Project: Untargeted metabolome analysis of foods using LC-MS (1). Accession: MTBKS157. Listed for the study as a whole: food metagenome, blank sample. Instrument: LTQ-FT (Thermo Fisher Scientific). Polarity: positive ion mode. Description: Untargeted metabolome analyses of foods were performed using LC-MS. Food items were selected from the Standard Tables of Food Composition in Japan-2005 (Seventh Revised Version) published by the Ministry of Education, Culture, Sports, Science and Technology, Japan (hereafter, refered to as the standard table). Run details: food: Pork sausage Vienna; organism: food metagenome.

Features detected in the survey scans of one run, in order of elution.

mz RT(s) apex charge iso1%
561.778 4737 5.6e4 - -
593.246 4739 4.6e4 - -
552.453 4741 8.0e4 - -
684.330 4741 3.6e4 - -
460.375 4742 5.3e4 - -
286.155 4742 3.8e4 - -
289.152 4742 2.8e4 - -
286.156 4746 2.3e4 - -
470.384 4747 4.6e4 - -
685.343 4747 3.7e4 - -
400.206 4749 5.5e4 - -
764.422 4750 2.3e4 - -
609.529 4751 1.5e4 - -
607.278 4753 3.4e4 - -
690.523 4753 2.5e4 - -
613.805 4755 2.4e4 - -
301.162 4755 2.3e4 - -
413.218 4756 2.5e4 - -
585.280 4756 1.7e4 1 54
424.948 4758 1.5e4 - -
955.579 4760 8.0e4 1 61
763.430 4760 6.6e4 - -
478.283 4760 4.4e4 1 27
607.278 4762 2.3e4 1 59
574.290 4764 1.9e4 - -
690.532 4767 2.0e4 - -
201.054 4769 2.2e4 - -
298.142 4771 2.7e4 - -
518.324 4771 2.5e4 - -
613.802 4772 1.7e4 - -
890.399 4775 2.2e4 1 71
606.265 4775 1.7e4 - -
617.261 4775 1.6e4 - -
696.339 4777 1.6e4 1 49
605.262 4779 4.6e4 1 46
708.339 4785 3.2e4 1 44
902.399 4785 3.1e4 1 61
412.206 4785 1.8e4 - -
617.262 4787 7.7e4 1 37
527.296 4787 2.0e4 - -
595.265 4788 4.1e4 1 37
914.399 4790 5.8e4 1 58
411.202 4790 5.7e4 - -
288.159 4792 2.2e4 - -
542.324 4794 2.0e4 1 27
288.159 4800 1.9e4 1 23
599.250 4806 1.8e4 1 53
355.117 4806 1.6e4 - -
468.308 4808 2.4e4 - -
287.147 4812 7.1e4 1 10
414.358 4817 3.7e4 1 29
518.324 4821 3.2e4 - -
414.358 4822 3.5e4 1 27
399.203 4826 3.0e4 1 28
518.324 4832 5.3e4 1 31
557.265 4833 2.5e4 1 40
979.579 4835 6.9e4 1 55
287.147 4844 4.9e4 - -
480.299 4844 4.0e4 - -
375.289 4844 1.5e4 - -
496.400 4847 3.1e4 - -
399.202 4849 2.2e4 - -
298.144 4851 2.0e4 - -
426.358 4856 1.5e4 - -
271.227 4862 1.7e4 - -
583.280 4864 5.3e4 1 36
411.202 4864 2.3e4 1 20
298.144 4866 8.7e4 1 17
300.159 4866 3.8e4 1 18
595.280 4866 1.9e4 1 34
599.311 4873 4.4e4 1 41
302.170 4875 1.9e4 1 18
415.234 4878 8.0e4 1 26
587.311 4884 8.3e4 1 40
494.324 4888 2.2e4 - -
440.373 4892 1.5e4 1 28
440.373 4897 1.4e4 1 30
341.250 4908 1.5e4 1 21
287.147 4910 2.5e4 1 13
399.202 4910 1.4e4 1 27
587.275 4912 1.8e4 1 33
414.357 4914 2.1e4 1 26
572.283 4914 1.6e4 - -
344.222 4922 1.8e4 1 20
304.191 4924 2.6e4 1 16
359.185 4935 6.6e4 1 22
341.250 4943 1.7e4 - -
557.264 4960 1.6e4 - -
287.147 4962 1.8e4 - -
504.308 4977 9.1e4 1 27
341.250 4981 2.2e4 - -
411.178 4983 1.6e4 1 32
502.254 4985 2.5e4 1 26
466.389 4985 2.5e4 1 30
406.222 4985 2.4e4 1 24
600.350 4989 1.7e4 - -
317.268 4996 5.3e4 1 16
478.389 4996 1.7e4 - -
360.217 5009 4.0e4 1 23
494.324 5013 6.1e4 - -
